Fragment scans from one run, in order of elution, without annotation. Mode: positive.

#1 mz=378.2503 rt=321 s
| m/z | rel. int. |
|---|---|
| 360.228 | 999 |
| 319.684 | 56 |
| 292.202 | 376 |
| 247.792 | 61 |
| 126.992 | 58 |
| 125.130 | 63 |

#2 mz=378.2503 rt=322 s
| m/z | rel. int. |
|---|---|
| 361.184 | 530 |
| 360.226 | 999 |
| 343.252 | 77 |
| 334.189 | 77 |
| 333.262 | 137 |
| 320.332 | 81 |
| 292.175 | 785 |
| 123.049 | 89 |
| 113.093 | 87 |
| 98.956 | 158 |

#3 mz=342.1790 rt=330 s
| m/z | rel. int. |
|---|---|
| 342.177 | 999 |
| 327.223 | 48 |
| 325.246 | 129 |
| 324.325 | 101 |
| 297.162 | 103 |
| 282.271 | 42 |
| 279.338 | 49 |
| 270.072 | 39 |
| 235.282 | 39 |
| 91.055 | 66 |

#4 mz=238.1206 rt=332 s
| m/z | rel. int. |
|---|---|
| 238.121 | 502 |
| 180.079 | 169 |
| 156.139 | 999 |
| 98.096 | 144 |

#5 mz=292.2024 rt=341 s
| m/z | rel. int. |
|---|---|
| 275.169 | 120 |
| 274.157 | 589 |
| 257.142 | 23 |
| 235.133 | 25 |
| 234.154 | 25 |
| 218.186 | 118 |
| 210.171 | 41 |
| 209.165 | 999 |
| 208.238 | 24 |
| 190.147 | 22 |

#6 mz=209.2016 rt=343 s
| m/z | rel. int. |
|---|---|
| 191.093 | 999 |
| 181.141 | 84 |
| 167.171 | 70 |
| 163.146 | 91 |
| 153.027 | 52 |
| 151.103 | 135 |
| 149.081 | 451 |
| 135.116 | 102 |
| 123.020 | 449 |
| 109.113 | 44 |

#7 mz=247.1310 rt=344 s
| m/z | rel. int. |
|---|---|
| 229.135 | 999 |
| 219.148 | 321 |
| 205.168 | 202 |
| 203.156 | 112 |
| 201.124 | 151 |
| 191.020 | 160 |
| 189.117 | 198 |
| 187.159 | 173 |
| 151.169 | 122 |
| 149.086 | 319 |

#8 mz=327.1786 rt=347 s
| m/z | rel. int. |
|---|---|
| 309.167 | 433 |
| 267.169 | 391 |
| 253.119 | 626 |
| 250.938 | 999 |
| 235.120 | 312 |
| 211.072 | 164 |
| 195.145 | 408 |
| 177.124 | 348 |
| 175.017 | 187 |
| 123.028 | 230 |

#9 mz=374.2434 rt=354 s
| m/z | rel. int. |
|---|---|
| 357.225 | 999 |
| 356.319 | 890 |
| 329.253 | 485 |
| 314.234 | 424 |
| 311.276 | 523 |
| 300.161 | 236 |
| 292.305 | 382 |
| 291.202 | 951 |
| 290.283 | 322 |
| 203.071 | 240 |

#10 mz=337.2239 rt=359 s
| m/z | rel. int. |
|---|---|
| 337.228 | 174 |
| 320.167 | 999 |
| 319.231 | 521 |
| 292.251 | 404 |
| 291.182 | 56 |
| 279.153 | 209 |
| 277.216 | 227 |
| 263.117 | 54 |
| 185.178 | 79 |
| 122.968 | 56 |

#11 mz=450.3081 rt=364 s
| m/z | rel. int. |
|---|---|
| 442.356 | 105 |
| 433.301 | 361 |
| 432.283 | 245 |
| 405.293 | 79 |
| 393.231 | 116 |
| 392.353 | 999 |
| 391.293 | 106 |
| 387.274 | 148 |
| 371.239 | 150 |
| 365.063 | 104 |

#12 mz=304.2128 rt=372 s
| m/z | rel. int. |
|---|---|
| 287.239 | 851 |
| 286.275 | 856 |
| 269.223 | 395 |
| 261.117 | 298 |
| 251.267 | 318 |
| 244.281 | 126 |
| 237.179 | 285 |
| 211.114 | 999 |
| 141.080 | 99 |
| 125.101 | 160 |

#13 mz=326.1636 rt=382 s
| m/z | rel. int. |
|---|---|
| 309.288 | 942 |
| 308.215 | 986 |
| 298.315 | 536 |
| 294.317 | 186 |
| 281.217 | 999 |
| 280.264 | 167 |
| 267.273 | 221 |
| 251.085 | 675 |
| 243.133 | 593 |
| 219.138 | 622 |

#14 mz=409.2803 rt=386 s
| m/z | rel. int. |
|---|---|
| 392.255 | 131 |
| 362.240 | 370 |
| 361.233 | 63 |
| 349.203 | 52 |
| 346.250 | 51 |
| 333.236 | 86 |
| 293.206 | 185 |
| 292.203 | 999 |
| 261.156 | 283 |
| 260.153 | 151 |

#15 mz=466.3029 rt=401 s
| m/z | rel. int. |
|---|---|
| 449.382 | 162 |
| 448.439 | 260 |
| 421.430 | 136 |
| 419.355 | 261 |
| 408.272 | 215 |
| 407.272 | 36 |
| 403.107 | 58 |
| 389.357 | 38 |
| 382.235 | 69 |
| 381.191 | 999 |

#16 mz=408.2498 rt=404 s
| m/z | rel. int. |
|---|---|
| 391.236 | 50 |
| 390.244 | 25 |
| 373.270 | 15 |
| 363.237 | 21 |
| 361.306 | 49 |
| 360.210 | 115 |
| 332.207 | 258 |
| 308.221 | 15 |
| 292.998 | 13 |
| 292.163 | 999 |

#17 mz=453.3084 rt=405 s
| m/z | rel. int. |
|---|---|
| 408.250 | 999 |
| 372.228 | 199 |
| 361.237 | 166 |
| 360.229 | 38 |
| 332.233 | 64 |
| 292.203 | 202 |
| 288.172 | 18 |
| 260.153 | 67 |
| 227.213 | 75 |
| 210.186 | 129 |

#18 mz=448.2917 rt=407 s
| m/z | rel. int. |
|---|---|
| 432.152 | 352 |
| 431.238 | 999 |
| 430.363 | 586 |
| 403.342 | 362 |
| 390.320 | 162 |
| 388.228 | 104 |
| 369.181 | 103 |
| 336.879 | 152 |
| 290.200 | 153 |
| 141.157 | 131 |

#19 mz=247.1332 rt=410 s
| m/z | rel. int. |
|---|---|
| 230.110 | 86 |
| 229.115 | 582 |
| 219.087 | 999 |
| 205.147 | 98 |
| 203.149 | 70 |
| 201.169 | 104 |
| 191.107 | 78 |
| 149.018 | 176 |
| 135.052 | 72 |
| 125.021 | 121 |

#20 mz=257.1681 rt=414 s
| m/z | rel. int. |
|---|---|
| 257.169 | 999 |
| 215.082 | 39 |
| 197.115 | 11 |
| 175.090 | 51 |
| 93.011 | 8 |

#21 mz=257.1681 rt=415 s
| m/z | rel. int. |
|---|---|
| 240.206 | 137 |
| 239.203 | 940 |
| 229.218 | 177 |
| 225.220 | 177 |
| 215.158 | 324 |
| 211.080 | 163 |
| 197.062 | 999 |
| 183.202 | 120 |
| 176.103 | 122 |
| 169.097 | 149 |

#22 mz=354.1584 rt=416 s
| m/z | rel. int. |
|---|---|
| 337.308 | 422 |
| 336.214 | 933 |
| 326.384 | 114 |
| 318.158 | 95 |
| 294.324 | 196 |
| 280.141 | 262 |
| 271.146 | 195 |
| 238.133 | 99 |
| 175.132 | 377 |
| 103.048 | 999 |

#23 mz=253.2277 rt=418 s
| m/z | rel. int. |
|---|---|
| 236.097 | 118 |
| 235.166 | 999 |
| 225.251 | 113 |
| 219.195 | 105 |
| 217.159 | 310 |
| 211.098 | 71 |
| 195.181 | 113 |
| 193.176 | 91 |
| 175.068 | 90 |
| 149.035 | 165 |

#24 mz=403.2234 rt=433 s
| m/z | rel. int. |
|---|---|
| 385.160 | 308 |
| 331.106 | 999 |
| 330.099 | 311 |
| 329.156 | 124 |
| 313.117 | 219 |
| 311.265 | 55 |
| 203.025 | 487 |
| 202.025 | 461 |
| 201.026 | 454 |
| 128.998 | 60 |

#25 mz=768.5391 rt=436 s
| m/z | rel. int. |
|---|---|
| 757.621 | 162 |
| 745.947 | 122 |
| 741.270 | 119 |
| 709.275 | 99 |
| 689.607 | 128 |
| 670.415 | 141 |
| 579.973 | 100 |
| 485.179 | 137 |
| 465.376 | 188 |
| 393.389 | 999 |

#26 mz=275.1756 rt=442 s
| m/z | rel. int. |
|---|---|
| 275.172 | 999 |
| 257.162 | 175 |
| 247.244 | 49 |
| 233.111 | 25 |
| 229.256 | 37 |
| 219.087 | 498 |
| 217.153 | 25 |
| 200.024 | 59 |
| 189.011 | 47 |
| 153.160 | 29 |

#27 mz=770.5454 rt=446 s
| m/z | rel. int. |
|---|---|
| 738.584 | 211 |
| 734.914 | 222 |
| 688.905 | 261 |
| 683.453 | 266 |
| 588.253 | 370 |
| 517.102 | 224 |
| 487.289 | 377 |
| 395.349 | 999 |
| 394.277 | 630 |
| 393.302 | 317 |

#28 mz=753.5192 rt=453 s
| m/z | rel. int. |
|---|---|
| 657.318 | 29 |
| 552.648 | 30 |
| 545.073 | 29 |
| 514.372 | 29 |
| 410.765 | 32 |
| 378.266 | 570 |
| 377.263 | 999 |
| 376.260 | 613 |
| 198.053 | 31 |
| 183.108 | 31 |

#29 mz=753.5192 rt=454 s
| m/z | rel. int. |
|---|---|
| 378.263 | 548 |
| 377.268 | 999 |
| 376.245 | 631 |

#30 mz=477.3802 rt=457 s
| m/z | rel. int. |
|---|---|
| 460.200 | 25 |
| 459.333 | 53 |
| 419.259 | 17 |
| 417.316 | 17 |
| 378.346 | 220 |
| 377.305 | 181 |
| 376.319 | 407 |
| 365.293 | 12 |
| 140.106 | 12 |
| 102.060 | 999 |

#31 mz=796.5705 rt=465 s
| m/z | rel. int. |
|---|---|
| 796.581 | 446 |
| 778.639 | 752 |
| 737.386 | 440 |
| 733.492 | 728 |
| 676.604 | 562 |
| 589.658 | 810 |
| 493.568 | 450 |
| 420.356 | 791 |
| 399.383 | 999 |
| 398.320 | 776 |

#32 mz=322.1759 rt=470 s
| m/z | rel. int. |
|---|---|
| 305.208 | 626 |
| 304.230 | 999 |
| 276.218 | 205 |
| 264.200 | 105 |
| 248.120 | 203 |
| 238.142 | 123 |
| 236.837 | 124 |
| 201.057 | 117 |
| 172.196 | 271 |
| 137.026 | 109 |

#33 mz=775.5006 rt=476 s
| m/z | rel. int. |
|---|---|
| 400.248 | 610 |
| 399.245 | 999 |
| 398.242 | 619 |

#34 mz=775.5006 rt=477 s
| m/z | rel. int. |
|---|---|
| 400.237 | 639 |
| 399.233 | 999 |
| 398.273 | 616 |

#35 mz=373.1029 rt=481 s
| m/z | rel. int. |
|---|---|
| 357.239 | 474 |
| 356.268 | 348 |
| 355.314 | 999 |
| 354.681 | 290 |
| 317.195 | 212 |
| 315.385 | 238 |
| 313.284 | 979 |
| 310.323 | 299 |
| 299.345 | 237 |
| 271.016 | 308 |

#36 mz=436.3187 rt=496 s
| m/z | rel. int. |
|---|---|
| 419.384 | 160 |
| 418.380 | 202 |
| 392.033 | 40 |
| 391.378 | 105 |
| 378.358 | 201 |
| 377.281 | 999 |
| 376.401 | 99 |
| 325.001 | 84 |
| 322.936 | 49 |
| 279.202 | 37 |

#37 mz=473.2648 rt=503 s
| m/z | rel. int. |
|---|---|
| 456.207 | 999 |
| 455.332 | 587 |
| 427.767 | 243 |
| 417.286 | 792 |
| 415.368 | 260 |
| 414.336 | 256 |
| 413.150 | 420 |
| 374.403 | 564 |
| 370.182 | 266 |
| 195.208 | 234 |

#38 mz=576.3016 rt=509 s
| m/z | rel. int. |
|---|---|
| 559.275 | 999 |
| 501.229 | 39 |
| 373.186 | 429 |
| 227.128 | 150 |
| 198.910 | 36 |
| 193.050 | 943 |
| 187.097 | 594 |
| 169.086 | 87 |
| 149.024 | 180 |
| 128.954 | 55 |

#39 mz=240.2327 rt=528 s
| m/z | rel. int. |
|---|---|
| 223.109 | 999 |
| 222.110 | 430 |
| 205.234 | 114 |
| 195.200 | 148 |
| 184.121 | 161 |
| 182.144 | 100 |
| 181.078 | 252 |
| 176.085 | 83 |
| 151.119 | 77 |
| 139.064 | 101 |

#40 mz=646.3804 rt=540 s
| m/z | rel. int. |
|---|---|
| 601.326 | 999 |
| 600.070 | 14 |
| 583.392 | 45 |
| 534.483 | 23 |
| 529.243 | 242 |
| 511.265 | 24 |
| 401.179 | 126 |
| 383.283 | 18 |
| 329.141 | 29 |
| 201.025 | 53 |

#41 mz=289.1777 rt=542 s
| m/z | rel. int. |
|---|---|
| 289.177 | 341 |
| 272.130 | 99 |
| 271.150 | 999 |
| 261.155 | 221 |
| 247.273 | 106 |
| 243.167 | 210 |
| 229.182 | 180 |
| 227.209 | 113 |
| 148.982 | 121 |
| 105.978 | 227 |

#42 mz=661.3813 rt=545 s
| m/z | rel. int. |
|---|---|
| 652.885 | 475 |
| 644.412 | 406 |
| 643.585 | 486 |
| 639.536 | 683 |
| 633.729 | 999 |
| 617.149 | 486 |
| 559.625 | 353 |
| 535.119 | 457 |
| 481.442 | 655 |
| 476.700 | 658 |

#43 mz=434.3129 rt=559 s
| m/z | rel. int. |
|---|---|
| 434.313 | 999 |
| 417.237 | 581 |
| 416.289 | 793 |
| 376.260 | 667 |
| 350.244 | 525 |
| 327.092 | 137 |
| 210.949 | 250 |
| 170.216 | 132 |
| 98.984 | 606 |
| 90.084 | 160 |

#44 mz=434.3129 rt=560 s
| m/z | rel. int. |
|---|---|
| 417.279 | 716 |
| 416.260 | 999 |
| 399.131 | 173 |
| 390.346 | 116 |
| 389.380 | 93 |
| 376.387 | 240 |
| 322.981 | 164 |
| 321.980 | 102 |
| 320.867 | 131 |
| 123.061 | 90 |

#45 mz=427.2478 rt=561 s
| m/z | rel. int. |
|---|---|
| 427.253 | 11 |
| 410.222 | 313 |
| 359.077 | 438 |
| 341.066 | 675 |
| 261.113 | 163 |
| 217.086 | 562 |
| 199.076 | 50 |
| 193.050 | 999 |
| 149.024 | 303 |

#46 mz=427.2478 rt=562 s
| m/z | rel. int. |
|---|---|
| 410.281 | 999 |
| 409.312 | 19 |
| 359.073 | 30 |
| 342.146 | 37 |
| 341.071 | 309 |
| 269.201 | 43 |
| 261.132 | 34 |
| 217.056 | 26 |
| 199.087 | 32 |
| 192.989 | 227 |

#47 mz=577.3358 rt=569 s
| m/z | rel. int. |
|---|---|
| 568.908 | 543 |
| 560.516 | 724 |
| 559.526 | 287 |
| 532.908 | 191 |
| 517.309 | 182 |
| 493.130 | 168 |
| 416.418 | 187 |
| 415.385 | 999 |
| 311.193 | 616 |
| 265.319 | 167 |

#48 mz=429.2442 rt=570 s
| m/z | rel. int. |
|---|---|
| 412.229 | 999 |
| 411.167 | 84 |
| 369.178 | 44 |
| 343.138 | 63 |
| 342.102 | 56 |
| 341.074 | 133 |
| 318.947 | 202 |
| 208.956 | 33 |
| 195.005 | 35 |
| 193.984 | 30 |

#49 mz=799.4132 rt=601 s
| m/z | rel. int. |
|---|---|
| 781.786 | 448 |
| 755.501 | 409 |
| 741.510 | 537 |
| 739.779 | 358 |
| 698.507 | 471 |
| 614.687 | 999 |
| 592.591 | 293 |
| 591.804 | 833 |
| 221.999 | 284 |
| 207.916 | 282 |

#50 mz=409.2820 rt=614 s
| m/z | rel. int. |
|---|---|
| 392.308 | 433 |
| 391.386 | 999 |
| 374.309 | 113 |
| 364.273 | 74 |
| 363.337 | 103 |
| 351.176 | 96 |
| 349.271 | 111 |
| 321.300 | 93 |
| 276.214 | 75 |
| 149.077 | 75 |

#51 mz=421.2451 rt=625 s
| m/z | rel. int. |
|---|---|
| 412.686 | 11 |
| 404.326 | 12 |
| 403.396 | 30 |
| 376.299 | 941 |
| 375.423 | 72 |
| 337.173 | 191 |
| 320.169 | 17 |
| 319.181 | 999 |
| 235.169 | 15 |

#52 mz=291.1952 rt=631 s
| m/z | rel. int. |
|---|---|
| 273.118 | 999 |
| 263.200 | 158 |
| 235.187 | 283 |
| 217.165 | 410 |
| 207.194 | 228 |
| 190.130 | 178 |
| 169.082 | 161 |
| 151.059 | 167 |
| 149.037 | 158 |
| 137.048 | 123 |

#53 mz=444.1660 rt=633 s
| m/z | rel. int. |
|---|---|
| 427.135 | 474 |
| 343.885 | 320 |
| 301.698 | 380 |
| 287.069 | 430 |
| 241.143 | 600 |
| 227.129 | 999 |
| 193.049 | 505 |
| 128.953 | 576 |
| 109.031 | 295 |
| 109.025 | 292 |

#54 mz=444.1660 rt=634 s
| m/z | rel. int. |
|---|---|
| 435.529 | 83 |
| 427.174 | 999 |
| 425.825 | 57 |
| 399.334 | 52 |
| 386.365 | 47 |
| 381.377 | 56 |
| 363.366 | 50 |
| 360.292 | 72 |
| 241.084 | 75 |
| 227.157 | 52 |

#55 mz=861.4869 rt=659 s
| m/z | rel. int. |
|---|---|
| 853.296 | 211 |
| 843.634 | 164 |
| 803.553 | 184 |
| 802.555 | 175 |
| 774.588 | 999 |
| 763.765 | 379 |
| 676.806 | 736 |
| 662.629 | 185 |
| 661.598 | 203 |
| 569.355 | 226 |

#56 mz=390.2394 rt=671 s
| m/z | rel. int. |
|---|---|
| 372.164 | 52 |
| 362.276 | 64 |
| 307.131 | 228 |
| 306.155 | 999 |
| 223.075 | 48 |

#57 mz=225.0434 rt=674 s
| m/z | rel. int. |
|---|---|
| 209.060 | 336 |
| 207.129 | 999 |
| 189.103 | 154 |
| 179.152 | 133 |
| 151.099 | 140 |
| 137.055 | 85 |
| 123.052 | 120 |
| 109.072 | 111 |
| 104.990 | 476 |
| 99.028 | 83 |

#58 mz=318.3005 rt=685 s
| m/z | rel. int. |
|---|---|
| 301.262 | 893 |
| 300.225 | 451 |
| 291.089 | 123 |
| 290.182 | 828 |
| 283.132 | 120 |
| 262.329 | 119 |
| 257.195 | 186 |
| 256.247 | 999 |
| 247.179 | 136 |
| 149.030 | 264 |

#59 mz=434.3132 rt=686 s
| m/z | rel. int. |
|---|---|
| 425.234 | 290 |
| 417.282 | 741 |
| 416.379 | 999 |
| 377.226 | 288 |
| 376.414 | 459 |
| 374.118 | 386 |
| 325.044 | 374 |
| 323.080 | 555 |
| 321.012 | 553 |
| 102.137 | 340 |

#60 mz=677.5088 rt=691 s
| m/z | rel. int. |
|---|---|
| 645.600 | 166 |
| 643.649 | 167 |
| 630.608 | 195 |
| 572.591 | 216 |
| 565.477 | 600 |
| 556.593 | 72 |
| 539.377 | 74 |
| 538.401 | 999 |
| 531.511 | 61 |
| 474.503 | 184 |

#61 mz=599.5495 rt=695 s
| m/z | rel. int. |
|---|---|
| 582.616 | 30 |
| 581.546 | 174 |
| 514.054 | 20 |
| 488.487 | 162 |
| 487.437 | 999 |
| 486.515 | 89 |
| 461.475 | 89 |
| 460.396 | 519 |
| 348.381 | 50 |
| 140.047 | 33 |

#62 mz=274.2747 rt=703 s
| m/z | rel. int. |
|---|---|
| 257.160 | 999 |
| 256.303 | 571 |
| 239.241 | 224 |
| 233.084 | 119 |
| 229.236 | 125 |
| 219.207 | 117 |
| 218.096 | 121 |
| 213.930 | 88 |
| 165.198 | 84 |
| 128.990 | 122 |

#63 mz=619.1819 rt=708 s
| m/z | rel. int. |
|---|---|
| 602.377 | 233 |
| 601.291 | 143 |
| 534.147 | 157 |
| 533.150 | 779 |
| 508.396 | 120 |
| 385.096 | 565 |
| 341.123 | 105 |
| 235.057 | 167 |
| 192.971 | 999 |
| 148.971 | 384 |

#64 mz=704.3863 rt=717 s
| m/z | rel. int. |
|---|---|
| 627.496 | 557 |
| 615.407 | 186 |
| 487.300 | 999 |
| 441.272 | 537 |
| 427.325 | 186 |
| 387.304 | 122 |
| 301.225 | 417 |
| 287.148 | 193 |
| 255.219 | 249 |
| 241.161 | 344 |

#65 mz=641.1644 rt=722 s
| m/z | rel. int. |
|---|---|
| 623.466 | 327 |
| 608.237 | 392 |
| 597.065 | 378 |
| 583.269 | 999 |
| 581.292 | 542 |
| 568.781 | 434 |
| 556.201 | 802 |
| 525.255 | 333 |
| 413.377 | 327 |
| 286.981 | 322 |

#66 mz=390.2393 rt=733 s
| m/z | rel. int. |
|---|---|
| 372.271 | 15 |
| 362.287 | 49 |
| 307.196 | 175 |
| 306.234 | 999 |
| 223.099 | 40 |

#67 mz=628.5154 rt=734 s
| m/z | rel. int. |
|---|---|
| 611.557 | 35 |
| 517.421 | 156 |
| 516.456 | 999 |
| 515.529 | 55 |
| 490.446 | 29 |
| 489.421 | 256 |
| 474.495 | 47 |
| 403.283 | 17 |
| 377.332 | 27 |
| 140.091 | 48 |

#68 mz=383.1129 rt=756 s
| m/z | rel. int. |
|---|---|
| 365.275 | 667 |
| 347.305 | 110 |
| 325.237 | 128 |
| 323.171 | 98 |
| 297.095 | 700 |
| 281.107 | 111 |
| 271.205 | 153 |
| 217.057 | 850 |
| 163.034 | 186 |
| 148.965 | 999 |

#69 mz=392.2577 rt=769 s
| m/z | rel. int. |
|---|---|
| 374.244 | 502 |
| 364.249 | 11 |
| 309.174 | 16 |
| 308.197 | 999 |
| 307.185 | 280 |
| 306.182 | 89 |
| 290.183 | 72 |
| 289.179 | 17 |
| 207.113 | 22 |
| 170.142 | 27 |

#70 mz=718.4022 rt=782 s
| m/z | rel. int. |
|---|---|
| 701.159 | 261 |
| 675.295 | 172 |
| 641.511 | 458 |
| 629.406 | 261 |
| 587.443 | 209 |
| 501.298 | 999 |
| 441.260 | 223 |
| 401.230 | 160 |
| 387.288 | 179 |
| 301.239 | 537 |

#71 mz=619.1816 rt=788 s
| m/z | rel. int. |
|---|---|
| 602.449 | 117 |
| 601.278 | 158 |
| 534.130 | 185 |
| 533.172 | 999 |
| 386.214 | 43 |
| 385.068 | 235 |
| 341.023 | 120 |
| 194.128 | 68 |
| 193.043 | 338 |
| 148.909 | 190 |

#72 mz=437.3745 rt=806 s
| m/z | rel. int. |
|---|---|
| 420.344 | 731 |
| 419.326 | 999 |
| 403.396 | 26 |
| 402.358 | 558 |
| 393.106 | 25 |
| 392.231 | 962 |
| 391.370 | 21 |
| 385.317 | 47 |
| 384.338 | 103 |
| 367.423 | 32 |

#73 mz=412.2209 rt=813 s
| m/z | rel. int. |
|---|---|
| 412.221 | 725 |
| 369.216 | 41 |
| 356.159 | 792 |
| 355.151 | 999 |
| 328.165 | 25 |
| 313.153 | 210 |
| 298.081 | 17 |
| 257.090 | 39 |

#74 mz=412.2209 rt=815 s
| m/z | rel. int. |
|---|---|
| 395.309 | 44 |
| 394.283 | 38 |
| 370.207 | 20 |
| 369.213 | 94 |
| 357.153 | 63 |
| 356.139 | 999 |
| 355.134 | 319 |
| 313.221 | 68 |

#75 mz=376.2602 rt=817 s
| m/z | rel. int. |
|---|---|
| 359.248 | 921 |
| 358.255 | 999 |
| 335.320 | 116 |
| 302.243 | 275 |
| 299.191 | 114 |
| 294.108 | 222 |
| 293.244 | 601 |
| 292.160 | 154 |
| 209.106 | 129 |
| 195.149 | 202 |

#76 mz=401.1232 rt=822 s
| m/z | rel. int. |
|---|---|
| 383.309 | 769 |
| 345.350 | 212 |
| 343.281 | 164 |
| 329.220 | 240 |
| 327.222 | 164 |
| 301.261 | 999 |
| 300.297 | 417 |
| 299.295 | 270 |
| 281.187 | 157 |
| 201.056 | 402 |

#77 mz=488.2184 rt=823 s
| m/z | rel. int. |
|---|---|
| 471.192 | 999 |
| 403.129 | 579 |
| 402.127 | 192 |
| 401.124 | 51 |
| 385.119 | 270 |
| 384.117 | 105 |
| 237.103 | 172 |
| 236.100 | 216 |
| 235.097 | 191 |
| 149.023 | 54 |

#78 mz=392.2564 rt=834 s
| m/z | rel. int. |
|---|---|
| 374.243 | 75 |
| 308.187 | 999 |
| 307.185 | 490 |
| 306.181 | 169 |
| 290.184 | 14 |
| 225.112 | 19 |
| 224.129 | 27 |
| 223.128 | 43 |
| 222.124 | 31 |
| 207.113 | 31 |

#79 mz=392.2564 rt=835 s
| m/z | rel. int. |
|---|---|
| 375.187 | 13 |
| 374.256 | 999 |
| 364.238 | 20 |
| 309.187 | 45 |
| 308.205 | 439 |
| 307.204 | 225 |
| 306.204 | 68 |
| 290.178 | 101 |
| 289.159 | 33 |

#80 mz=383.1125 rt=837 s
| m/z | rel. int. |
|---|---|
| 365.250 | 332 |
| 338.389 | 95 |
| 323.312 | 117 |
| 298.039 | 116 |
| 297.065 | 999 |
| 269.126 | 73 |
| 261.163 | 86 |
| 235.186 | 213 |
| 217.149 | 50 |
| 148.967 | 250 |

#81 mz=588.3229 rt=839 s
| m/z | rel. int. |
|---|---|
| 477.256 | 59 |
| 421.228 | 252 |
| 420.227 | 128 |
| 193.113 | 121 |
| 192.110 | 408 |
| 191.107 | 510 |
| 137.087 | 77 |
| 136.084 | 544 |
| 135.081 | 999 |
| 107.049 | 47 |

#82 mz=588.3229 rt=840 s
| m/z | rel. int. |
|---|---|
| 579.927 | 618 |
| 571.466 | 999 |
| 553.423 | 271 |
| 477.325 | 666 |
| 476.365 | 198 |
| 421.268 | 667 |
| 420.286 | 432 |
| 419.369 | 120 |
| 136.006 | 132 |
| 134.955 | 187 |

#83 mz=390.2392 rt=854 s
| m/z | rel. int. |
|---|---|
| 362.263 | 52 |
| 307.153 | 170 |
| 306.201 | 999 |
| 223.086 | 38 |

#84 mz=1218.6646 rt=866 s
| m/z | rel. int. |
|---|---|
| 1201.652 | 999 |
| 1183.851 | 38 |
| 1129.643 | 176 |
| 1001.673 | 143 |
| 929.631 | 48 |
| 801.549 | 103 |
| 783.505 | 32 |
| 729.477 | 58 |
| 601.352 | 107 |
| 401.331 | 72 |

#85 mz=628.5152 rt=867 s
| m/z | rel. int. |
|---|---|
| 611.460 | 64 |
| 592.349 | 114 |
| 591.357 | 91 |
| 544.349 | 28 |
| 517.488 | 179 |
| 516.474 | 999 |
| 515.448 | 35 |
| 489.533 | 67 |
| 475.495 | 33 |
| 474.459 | 140 |

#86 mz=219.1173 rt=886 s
| m/z | rel. int. |
|---|---|
| 201.171 | 296 |
| 191.241 | 73 |
| 178.056 | 199 |
| 177.129 | 99 |
| 163.058 | 104 |
| 161.152 | 41 |
| 141.017 | 397 |
| 135.069 | 175 |
| 120.890 | 39 |
| 91.028 | 999 |

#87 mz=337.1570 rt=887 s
| m/z | rel. int. |
|---|---|
| 319.367 | 999 |
| 301.286 | 186 |
| 295.160 | 115 |
| 293.183 | 64 |
| 281.186 | 85 |
| 277.259 | 133 |
| 251.263 | 63 |
| 249.274 | 64 |
| 209.180 | 163 |
| 167.200 | 63 |

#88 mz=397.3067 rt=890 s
| m/z | rel. int. |
|---|---|
| 379.226 | 262 |
| 282.273 | 155 |
| 236.207 | 173 |
| 149.060 | 999 |
| 144.827 | 162 |
| 141.035 | 179 |
| 135.081 | 350 |
| 128.954 | 516 |
| 107.923 | 147 |
| 101.974 | 176 |

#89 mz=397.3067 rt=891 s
| m/z | rel. int. |
|---|---|
| 380.296 | 334 |
| 379.238 | 990 |
| 369.323 | 201 |
| 361.275 | 161 |
| 339.301 | 999 |
| 337.234 | 329 |
| 309.281 | 135 |
| 269.293 | 135 |
| 255.181 | 134 |
| 193.043 | 142 |

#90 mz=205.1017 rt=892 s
| m/z | rel. int. |
|---|---|
| 202.028 | 184 |
| 200.053 | 382 |
| 188.000 | 249 |
| 187.158 | 283 |
| 164.063 | 128 |
| 163.098 | 421 |
| 149.035 | 999 |
| 147.090 | 153 |
| 146.167 | 85 |
| 135.023 | 415 |

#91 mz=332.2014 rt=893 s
| m/z | rel. int. |
|---|---|
| 315.136 | 892 |
| 314.309 | 999 |
| 304.276 | 252 |
| 288.248 | 488 |
| 287.144 | 395 |
| 272.218 | 313 |
| 248.206 | 299 |
| 244.189 | 337 |
| 193.070 | 275 |
| 149.182 | 409 |

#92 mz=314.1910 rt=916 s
| m/z | rel. int. |
|---|---|
| 297.276 | 999 |
| 296.311 | 991 |
| 287.201 | 53 |
| 279.316 | 70 |
| 269.269 | 77 |
| 254.291 | 69 |
| 236.134 | 54 |
| 219.124 | 151 |
| 185.104 | 49 |
| 184.168 | 47 |

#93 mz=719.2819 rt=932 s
| m/z | rel. int. |
|---|---|
| 711.591 | 51 |
| 710.550 | 999 |
| 702.594 | 106 |
| 701.930 | 190 |
| 693.110 | 33 |
| 675.029 | 110 |
| 674.343 | 193 |
| 610.417 | 70 |
| 510.161 | 36 |
| 418.362 | 51 |

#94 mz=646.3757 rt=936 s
| m/z | rel. int. |
|---|---|
| 493.262 | 97 |
| 483.283 | 64 |
| 419.221 | 318 |
| 346.163 | 68 |
| 316.663 | 63 |
| 282.997 | 61 |
| 261.749 | 69 |
| 209.118 | 425 |
| 179.828 | 62 |
| 135.081 | 999 |

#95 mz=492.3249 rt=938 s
| m/z | rel. int. |
|---|---|
| 483.871 | 67 |
| 476.122 | 93 |
| 475.339 | 999 |
| 474.321 | 732 |
| 447.371 | 44 |
| 436.328 | 73 |
| 420.281 | 39 |
| 419.299 | 42 |
| 418.308 | 151 |
| 405.354 | 83 |

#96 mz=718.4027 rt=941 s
| m/z | rel. int. |
|---|---|
| 710.076 | 999 |
| 702.005 | 137 |
| 701.376 | 308 |
| 674.142 | 386 |
| 610.527 | 68 |
| 609.878 | 93 |
| 574.041 | 34 |
| 509.997 | 66 |
| 418.296 | 128 |
| 401.237 | 81 |

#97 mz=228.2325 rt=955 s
| m/z | rel. int. |
|---|---|
| 211.135 | 999 |
| 210.237 | 874 |
| 201.095 | 101 |
| 192.153 | 622 |
| 187.103 | 230 |
| 182.195 | 132 |
| 175.209 | 333 |
| 169.126 | 135 |
| 166.173 | 86 |
| 128.129 | 197 |

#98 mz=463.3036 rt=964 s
| m/z | rel. int. |
|---|---|
| 463.305 | 999 |
| 385.017 | 75 |
| 375.251 | 203 |
| 363.683 | 77 |
| 332.937 | 74 |
| 303.182 | 336 |
| 283.281 | 119 |
| 225.058 | 75 |
| 128.954 | 92 |
| 90.908 | 81 |

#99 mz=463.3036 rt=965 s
| m/z | rel. int. |
|---|---|
| 455.118 | 442 |
| 446.266 | 460 |
| 445.337 | 651 |
| 421.202 | 67 |
| 405.236 | 999 |
| 403.374 | 88 |
| 365.378 | 73 |
| 270.253 | 83 |
| 199.181 | 78 |
| 185.175 | 78 |

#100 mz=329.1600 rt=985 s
| m/z | rel. int. |
|---|---|
| 311.272 | 114 |
| 272.995 | 409 |
| 269.114 | 761 |
| 268.094 | 73 |
| 252.949 | 195 |
| 250.954 | 140 |
| 227.145 | 77 |
| 212.964 | 107 |
| 209.079 | 56 |
| 187.005 | 999 |

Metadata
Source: Homo sapiens
Instrument: LTQ Orbitrap Velos
Time: 0 hours
Treatment: icMERS-CoV infection
Method: lipidomics, positive mode
Material: Calu-3 2B4 cells
Data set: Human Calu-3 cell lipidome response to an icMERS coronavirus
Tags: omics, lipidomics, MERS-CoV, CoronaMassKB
